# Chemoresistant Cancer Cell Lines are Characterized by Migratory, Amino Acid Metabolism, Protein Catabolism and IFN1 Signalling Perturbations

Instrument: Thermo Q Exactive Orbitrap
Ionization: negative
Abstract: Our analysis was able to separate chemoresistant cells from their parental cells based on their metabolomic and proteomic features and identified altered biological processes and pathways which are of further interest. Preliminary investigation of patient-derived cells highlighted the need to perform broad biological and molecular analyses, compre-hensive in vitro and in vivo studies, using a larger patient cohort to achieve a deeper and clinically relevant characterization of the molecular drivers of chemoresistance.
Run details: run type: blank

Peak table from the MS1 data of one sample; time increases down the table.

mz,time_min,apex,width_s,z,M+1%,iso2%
116.9282,1.89,1.3e5,21,-,-,-
105.9317,1.91,1.8e5,6,-,-,-
203.8597,1.91,1.5e5,11,-,-,-
205.8577,1.91,1.4e5,9,-,-,-
117.0191,1.91,1.4e5,38,-,-,-
402.6653,1.92,1.9e5,26,-,-,-
284.8299,1.92,1.8e5,56,-,-,-
180.9177,1.92,1.8e5,53,-,-,-
116.8940,1.92,1.5e5,22,-,-,-
227.1663,1.92,1.3e5,9,-,-,-
124.9052,1.92,1.2e5,13,-,-,-
123.8969,1.94,1.7e5,68,-,-,-
213.8380,1.94,1.6e5,35,-,-,-
87.0086,1.94,1.2e5,29,-,-,-
434.5527,1.94,1.2e5,8,-,-,-
130.0921,1.95,1.5e5,15,-,-,-
396.6936,1.97,2.4e5,32,-,-,-
289.7956,1.98,1.6e5,20,-,-,-
378.7283,1.98,1.4e5,21,-,-,-
164.0715,1.98,1.4e5,18,-,-,-
549.2705,1.98,1.3e5,10,-,-,-
232.8246,1.98,1.1e5,18,-,-,-
218.9927,2.00,1.7e5,27,-,-,-
215.8358,2.00,1.5e5,16,-,-,-
139.9174,2.00,1.2e5,14,-,-,-
413.6902,2.01,1.3e5,9,-,-,-
185.1052,2.03,2.2e5,15,-,-,-
453.3338,2.03,1.5e5,12,-,-,-
321.7576,2.03,1.4e5,6,-,-,-
117.0555,2.04,1.6e5,4,-,-,-
177.0917,2.06,1.7e5,23,-,-,-
205.7971,2.06,1.5e5,7,-,-,-
186.8713,2.06,1.4e5,8,-,-,-
205.8748,2.06,1.2e5,7,-,-,-
205.8163,2.07,2.8e5,15,-,-,-
90.0276,2.07,1.6e5,20,-,-,-
217.9967,2.07,1.5e5,9,-,-,-
203.7973,2.07,1.2e5,5,-,-,-
135.9707,2.07,1.1e5,15,-,-,-
139.0068,2.09,1.8e5,67,-,-,-
212.7895,2.11,1.5e5,14,-,-,-
221.1541,2.11,1.2e5,15,-,-,-
132.9291,2.12,1.5e5,12,-,-,-
308.7959,2.12,1.4e5,15,-,-,-
454.6638,2.14,2.3e5,12,-,-,-
188.8288,2.14,1.4e5,8,-,-,-
434.5529,2.14,1.2e5,10,-,-,-
203.8141,2.15,3.0e5,16,-,-,-
322.7584,2.15,1.9e5,26,-,-,-
212.8235,2.15,1.3e5,11,-,-,-
385.7216,2.17,1.8e5,5,-,-,-
310.7939,2.17,1.7e5,15,-,-,-
250.0360,2.17,1.6e5,61,-,-,-
477.6610,2.17,1.6e5,23,-,-,-
204.8977,2.17,1.6e5,13,-,-,-
498.5871,2.17,1.5e5,9,-,-,-
391.6892,2.18,2.0e5,13,-,-,-
402.6659,2.18,1.5e5,15,-,-,-
184.9675,2.20,1.7e5,52,-,-,-
187.8575,2.20,1.7e5,7,-,-,-
116.8934,2.20,1.4e5,10,-,-,-
225.1720,2.23,1.6e5,15,-,-,-
213.1857,2.23,1.3e5,5,-,-,-
321.7576,2.23,1.3e5,5,-,-,-
135.0449,2.24,1.6e5,13,-,-,-
412.5910,2.24,1.1e5,5,-,-,-
203.8597,2.26,1.8e5,10,-,-,-
456.6620,2.26,1.4e5,17,-,-,-
225.1490,2.27,1.8e5,65,-,-,-
215.8357,2.27,1.5e5,6,-,-,-
132.9291,2.27,1.4e5,10,-,-,-
369.7268,2.27,1.3e5,9,-,-,-
232.8247,2.27,1.3e5,10,-,-,-
461.6645,2.27,1.2e5,21,-,-,-
171.8713,2.29,1.1e5,9,-,-,-
479.6287,2.30,1.6e5,7,-,-,-
648.4966,2.32,1.6e5,12,-,-,-
223.8096,2.32,1.5e5,11,-,-,-
319.7598,2.33,1.6e5,22,-,-,-
566.5595,2.33,1.4e5,7,-,-,-
115.0761,2.33,1.2e5,18,-,-,-
203.7972,2.35,1.3e5,9,-,-,-
322.7581,2.36,1.4e5,19,-,-,-
409.6546,2.36,1.2e5,17,-,-,-
257.2388,2.36,1.2e5,7,-,-,-
411.6923,2.38,1.6e5,10,-,-,-
212.7895,2.38,1.5e5,8,-,-,-
413.6896,2.38,1.2e5,8,-,-,-
183.1387,2.39,1.2e5,19,-,-,-
203.8025,2.41,2.1e5,10,-,-,-
311.7355,2.41,1.6e5,47,-,-,-
173.0451,2.41,1.5e5,5,-,-,-
583.5237,2.42,3.8e5,21,-,-,-
205.8164,2.42,2.5e5,22,-,-,-
477.6610,2.42,1.8e5,27,-,-,-
390.6659,2.42,1.5e5,10,-,-,-
130.0921,2.42,1.2e5,15,-,-,-
215.8358,2.44,1.5e5,4,-,-,-
222.8035,2.44,1.3e5,8,-,-,-
474.5918,2.47,1.7e5,56,-,-,-
105.9319,2.47,1.6e5,8,-,-,-
87.0085,2.47,1.2e5,9,-,-,-
206.0462,2.48,1.9e5,20,-,-,-
670.4586,2.48,1.6e5,15,-,-,-
132.9292,2.48,1.5e5,18,-,-,-
128.0715,2.48,1.1e5,13,-,-,-
226.7989,2.50,1.2e5,12,-,-,-
214.8596,2.52,1.6e5,16,-,-,-
298.1895,2.53,1.9e5,30,-,-,-
294.1791,2.53,1.8e5,50,-,-,-
549.2706,2.53,1.7e5,32,-,-,-
402.6657,2.53,1.6e5,11,-,-,-
461.6653,2.53,1.2e5,5,-,-,-
96.9695,2.56,6.4e5,58,-,-,-
483.6581,2.56,1.1e5,10,-,-,-
200.1738,2.56,1.1e5,7,-,-,-
289.7958,2.58,2.0e5,66,-,-,-
473.3103,2.58,1.6e5,12,-,-,-
292.0103,2.58,1.3e5,10,-,-,-
212.7896,2.58,1.2e5,10,-,-,-
205.8577,2.59,1.6e5,11,-,-,-
203.8599,2.59,1.3e5,5,-,-,-
321.7578,2.59,1.2e5,10,-,-,-
159.0660,2.61,1.4e5,5,-,-,-
135.0450,2.61,1.3e5,36,-,-,-
559.5642,2.62,6.9e5,267,-,-,-
90.0275,2.62,1.3e5,15,-,-,-
113.0242,2.62,1.1e5,8,-,-,-
205.8116,2.64,3.7e5,59,-,-,-
284.8298,2.64,1.8e5,55,-,-,-
428.5601,2.64,1.8e5,36,-,-,-
456.6627,2.64,1.7e5,7,-,-,-
453.3344,2.64,1.4e5,15,-,-,-
310.7940,2.65,1.8e5,25,-,-,-
324.7707,2.65,1.5e5,13,-,-,-
672.4575,2.65,1.5e5,9,-,-,-
396.6578,2.67,1.9e5,35,-,-,-
562.5644,2.67,1.8e5,30,-,-,-
485.5914,2.67,1.8e5,11,-,-,-
130.0921,2.67,1.3e5,30,-,-,-
230.8531,2.67,1.2e5,6,-,-,-
369.7269,2.68,1.6e5,20,-,-,-
145.0447,2.68,1.6e5,6,-,-,-
318.6895,2.68,1.2e5,11,-,-,-
203.8083,2.70,1.6e5,10,-,-,-
173.0450,2.70,1.1e5,22,-,-,-
650.4949,2.71,5.2e5,170,-,-,-
94.9804,2.71,4.8e5,27,-,-,-
481.6284,2.71,1.8e5,5,-,-,-
206.0462,2.71,1.6e5,10,-,-,-
391.6888,2.73,1.6e5,13,-,-,-
169.8730,2.73,1.6e5,9,-,-,-
581.5258,2.74,4.3e5,54,-,-,-
648.4959,2.74,1.7e5,46,-,-,-
159.0295,2.74,1.4e5,15,-,-,-
260.7955,2.74,1.4e5,6,-,-,-
461.6655,2.74,1.3e5,10,-,-,-
116.9300,2.74,1.1e5,7,-,-,-
186.8310,2.76,2.0e5,15,-,-,-
483.6260,2.76,1.5e5,9,-,-,-
566.5603,2.76,1.3e5,23,-,-,-
288.1560,2.76,1.2e5,9,-,-,-
205.8163,2.77,2.2e5,10,-,-,-
186.8714,2.77,1.6e5,10,-,-,-
479.6284,2.77,1.3e5,9,-,-,-
263.7777,2.79,1.7e5,5,-,-,-
87.0086,2.82,1.1e5,14,-,-,-
652.4924,2.83,7.2e5,225,-,-,-
481.6280,2.83,1.6e5,10,-,-,-
498.5878,2.83,1.6e5,9,-,-,-
456.6620,2.83,1.3e5,9,-,-,-
470.6661,2.83,1.3e5,30,-,-,-
101.0605,2.83,1.2e5,7,-,-,-
739.4284,2.85,2.0e5,97,-,-,-
195.8718,2.85,1.1e5,13,-,-,-
392.6974,2.86,5.8e5,181,-,-,-
322.7583,2.86,1.7e5,19,-,-,-
284.8039,2.86,1.4e5,22,-,-,-
310.7936,2.88,1.6e5,9,-,-,-
215.8356,2.88,1.5e5,33,-,-,-
139.9173,2.88,1.2e5,19,-,-,-
180.9177,2.88,1.2e5,8,-,-,-
91.0399,2.89,1.4e5,18,-,-,-
485.5911,2.89,1.2e5,9,-,-,-
292.7939,2.89,1.2e5,5,-,-,-
187.8748,2.91,1.7e5,40,-,-,-
320.7615,2.91,1.3e5,6,-,-,-
203.8598,2.94,1.8e5,36,-,-,-
214.8592,2.94,1.6e5,27,-,-,-
250.8165,2.94,1.5e5,7,-,-,-
204.8979,2.96,1.7e5,51,-,-,-
474.5919,2.96,1.4e5,5,-,-,-
294.8190,2.96,1.3e5,10,-,-,-
220.1462,2.96,1.1e5,15,-,-,-
205.7997,2.97,3.3e5,11,-,-,-
203.8024,2.97,2.3e5,28,-,-,-
294.7097,2.97,2.3e5,8,-,-,-
205.8579,2.97,2.2e5,25,-,-,-
207.8645,2.97,2.1e5,8,-,-,-
212.7895,2.97,1.5e5,12,-,-,-
87.0086,2.97,1.3e5,20,-,-,-
232.8515,2.99,1.4e5,8,-,-,-
105.9321,2.99,1.4e5,17,-,-,-
391.6884,2.99,1.3e5,9,-,-,-
132.9292,2.99,1.1e5,17,-,-,-
479.6283,3.00,1.6e5,18,-,-,-
184.9675,3.03,1.5e5,11,-,-,-
324.7705,3.03,1.5e5,11,-,-,-
385.7216,3.05,1.5e5,5,-,-,-
396.6933,3.06,2.3e5,97,-,-,-
534.4490,3.06,2.0e5,27,-,-,-
471.6340,3.06,1.8e5,46,-,-,-
96.9387,3.06,1.5e5,6,-,-,-
200.1737,3.06,1.4e5,8,-,-,-
131.0347,3.06,1.3e5,19,-,-,-
658.4858,3.06,1.2e5,15,-,-,-
390.6654,3.06,1.2e5,25,-,-,-
585.5231,3.08,1.8e5,19,-,-,-
212.8239,3.08,1.3e5,8,-,-,-
205.8163,3.09,2.1e5,10,-,-,-
91.0399,3.09,1.3e5,41,-,-,-
186.8710,3.11,1.3e5,11,-,-,-
213.8380,3.11,1.3e5,12,-,-,-
198.9543,3.11,1.3e5,11,-,-,-
88.0402,3.12,2.0e5,208,-,-,-
414.6242,3.12,1.4e5,22,-,-,-
207.8643,3.12,1.4e5,7,-,-,-
205.8117,3.14,3.4e5,17,-,-,-
473.3094,3.14,2.0e5,4,-,-,-
114.9319,3.14,1.8e5,205,-,-,-
288.1563,3.14,1.6e5,18,-,-,-
562.5652,3.14,1.5e5,6,-,-,-
122.9673,3.14,1.2e5,12,-,-,-
456.6610,3.15,1.5e5,10,-,-,-
654.4905,3.17,6.2e5,229,-,-,-
292.7329,3.17,2.3e5,35,-,-,-
745.4219,3.17,1.7e5,6,-,-,-
411.6928,3.17,1.5e5,21,-,-,-
564.5623,3.18,2.2e5,153,-,-,-
223.8096,3.18,1.5e5,15,-,-,-
402.6644,3.18,1.5e5,5,-,-,-
225.1490,3.20,1.6e5,46,-,-,-
206.0461,3.20,1.4e5,19,-,-,-
322.7582,3.20,1.3e5,5,-,-,-
177.0918,3.21,1.9e5,28,-,-,-
311.7359,3.21,1.8e5,27,-,-,-
166.9570,3.21,1.5e5,29,-,-,-
483.6578,3.21,1.2e5,5,-,-,-
265.1473,3.23,6.8e5,15,-,-,-
94.9804,3.23,5.5e5,31,-,-,-
281.2483,3.23,2.9e5,29,-,-,-
173.0451,3.23,1.2e5,12,-,-,-
249.1492,3.24,1.3e5,6,-,-,-
130.0923,3.24,1.3e5,14,-,-,-
132.9291,3.24,1.2e5,7,-,-,-
310.7939,3.26,1.6e5,24,-,-,-
159.0296,3.26,1.3e5,18,-,-,-
294.8190,3.27,1.8e5,10,-,-,-
212.8446,3.27,1.6e5,29,-,-,-
285.2708,3.27,1.6e5,14,-,-,-
385.2335,3.27,1.4e5,12,-,-,-
135.9706,3.27,1.2e5,15,-,-,-
188.8697,3.29,1.2e5,10,-,-,-
263.7774,3.29,1.1e5,14,-,-,-
279.2324,3.30,2.7e5,18,-,-,-
269.2481,3.30,2.0e5,28,-,-,-
204.8976,3.30,1.4e5,9,-,-,-
239.0670,3.32,2.0e5,5,-,-,-
257.2388,3.32,1.9e5,21,-,-,-
188.8288,3.32,1.2e5,9,-,-,-
569.5542,3.33,2.4e5,90,-,-,-
224.8015,3.33,1.6e5,7,-,-,-
101.0605,3.33,1.5e5,33,-,-,-
241.2170,3.35,4.5e5,20,-,-,-
139.0068,3.35,1.8e5,33,-,-,-
205.8577,3.35,1.7e5,12,-,-,-
481.6277,3.36,2.1e5,32,-,-,-
205.8058,3.36,2.1e5,13,-,-,-
298.1893,3.36,1.8e5,13,-,-,-
562.5663,3.36,1.7e5,9,-,-,-
207.8649,3.36,1.7e5,6,-,-,-
248.8192,3.36,1.3e5,13,-,-,-
203.8025,3.39,1.6e5,9,-,-,-
116.8940,3.39,1.5e5,7,-,-,-
473.3104,3.39,1.4e5,15,-,-,-
116.9291,3.39,1.3e5,13,-,-,-
198.9540,3.39,1.1e5,9,-,-,-
205.1595,3.41,8.6e5,24,-,-,-
239.1287,3.41,1.8e5,9,-,-,-
105.9320,3.41,1.7e5,18,-,-,-
122.9673,3.41,1.6e5,63,-,-,-
220.7902,3.41,1.4e5,5,-,-,-
131.0347,3.41,1.3e5,18,-,-,-
92.0673,3.41,1.3e5,148,-,-,-
213.1857,3.43,5.5e5,12,-,-,-
296.7974,3.43,2.8e5,147,-,-,-
477.6606,3.43,1.8e5,45,-,-,-
526.4587,3.44,2.3e5,42,-,-,-
169.8732,3.44,1.1e5,13,-,-,-
236.1052,3.46,1.6e5,12,-,-,-
230.7774,3.46,1.5e5,8,-,-,-
485.5915,3.46,1.5e5,15,-,-,-
255.1596,3.47,2.8e5,7,-,-,-
402.6652,3.47,2.4e5,4,-,-,-
221.1542,3.47,2.1e5,25,-,-,-
135.0449,3.47,1.7e5,27,-,-,-
184.9676,3.47,1.6e5,37,-,-,-
170.9967,3.47,1.5e5,6,-,-,-
235.1698,3.49,2.1e5,42,-,-,-
288.1561,3.49,1.8e5,5,-,-,-
471.6345,3.49,1.5e5,12,-,-,-
390.6659,3.49,1.3e5,11,-,-,-
206.0464,3.49,1.3e5,31,-,-,-
453.3348,3.49,1.2e5,6,-,-,-
188.9389,3.50,2.3e5,37,-,-,-
203.8084,3.50,1.5e5,13,-,-,-
96.9695,3.52,6.6e5,56,-,-,-
185.1543,3.52,6.2e5,10,-,-,-
206.1626,3.52,1.6e5,14,-,-,-
294.8187,3.52,1.6e5,7,-,-,-
310.1742,3.53,2.2e5,12,-,-,-
121.9495,3.53,1.5e5,9,-,-,-
110.0246,3.53,1.3e5,5,-,-,-
203.8597,3.55,1.7e5,11,-,-,-
479.6280,3.55,1.7e5,10,-,-,-
132.9292,3.55,1.6e5,47,-,-,-
215.8356,3.55,1.6e5,16,-,-,-
115.0762,3.55,1.4e5,16,-,-,-
171.8712,3.55,1.4e5,38,-,-,-
467.6611,3.55,1.1e5,17,-,-,-
176.0713,3.56,2.0e5,87,-,-,-
412.6261,3.56,2.0e5,12,-,-,-
183.1385,3.56,1.6e5,19,-,-,-
212.8237,3.56,1.5e5,8,-,-,-
534.4481,3.58,1.4e5,5,-,-,-
404.6628,3.58,1.4e5,12,-,-,-
171.1024,3.59,2.2e5,20,-,-,-
585.5229,3.59,1.8e5,28,-,-,-
212.8446,3.59,1.6e5,32,-,-,-
391.6890,3.59,1.6e5,17,-,-,-
166.9570,3.59,1.5e5,28,-,-,-
116.8938,3.59,1.5e5,7,-,-,-
409.6550,3.59,1.1e5,5,-,-,-
187.1336,3.61,1.9e5,7,-,-,-
198.9543,3.62,1.3e5,7,-,-,-
302.7963,3.62,1.2e5,7,-,-,-
549.2704,3.64,2.1e5,46,-,-,-
188.8698,3.64,1.4e5,17,-,-,-
195.8718,3.64,1.3e5,18,-,-,-
105.9321,3.65,1.5e5,17,-,-,-
324.7707,3.65,1.2e5,9,-,-,-
298.1893,3.67,1.8e5,18,-,-,-
87.0085,3.67,1.2e5,13,-,-,-
414.6252,3.68,1.7e5,6,-,-,-
145.0445,3.68,1.6e5,9,-,-,-
139.9172,3.68,1.1e5,9,-,-,-
648.4966,3.70,2.2e5,13,-,-,-
96.9389,3.70,1.6e5,6,-,-,-
250.0362,3.70,1.5e5,37,-,-,-
225.1721,3.70,1.3e5,7,-,-,-
454.6637,3.71,2.1e5,86,-,-,-
474.5917,3.71,1.7e5,46,-,-,-
203.8187,3.74,2.1e5,11,-,-,-
284.8038,3.74,1.9e5,48,-,-,-
191.1078,3.74,1.8e5,5,-,-,-
369.7272,3.74,1.7e5,18,-,-,-
394.7208,3.74,1.6e5,71,-,-,-
453.3339,3.74,1.5e5,15,-,-,-
213.8379,3.74,1.4e5,25,-,-,-
378.7283,3.76,2.2e5,131,-,-,-
117.0191,3.76,1.5e5,33,-,-,-
461.6659,3.76,1.5e5,5,-,-,-
456.6616,3.77,1.7e5,25,-,-,-
101.0605,3.77,1.4e5,14,-,-,-
188.8288,3.77,1.4e5,10,-,-,-
187.8749,3.79,1.8e5,9,-,-,-
411.6921,3.79,1.5e5,14,-,-,-
215.8358,3.79,1.5e5,5,-,-,-
227.1658,3.80,1.4e5,12,-,-,-
205.8163,3.85,2.6e5,31,-,-,-
201.1129,3.85,2.3e5,11,-,-,-
165.0404,3.85,2.3e5,7,-,-,-
566.5602,3.85,2.3e5,23,-,-,-
481.6278,3.85,1.7e5,8,-,-,-
534.4502,3.85,1.3e5,9,-,-,-
430.5584,3.85,1.3e5,9,-,-,-
124.9051,3.85,1.3e5,11,-,-,-
302.7963,3.85,1.2e5,7,-,-,-
177.0918,3.87,5.9e5,11,-,-,-
205.8056,3.88,2.2e5,10,-,-,-
203.8084,3.88,1.9e5,18,-,-,-
173.0452,3.88,1.4e5,36,-,-,-
131.0347,3.88,1.3e5,13,-,-,-
212.8236,3.90,1.6e5,11,-,-,-
121.9496,3.90,1.2e5,12,-,-,-
173.1179,3.91,2.7e5,9,-,-,-
476.6600,3.91,1.8e5,6,-,-,-
485.5917,3.91,1.6e5,13,-,-,-
311.7361,3.91,1.6e5,15,-,-,-
294.7926,3.93,1.8e5,15,-,-,-
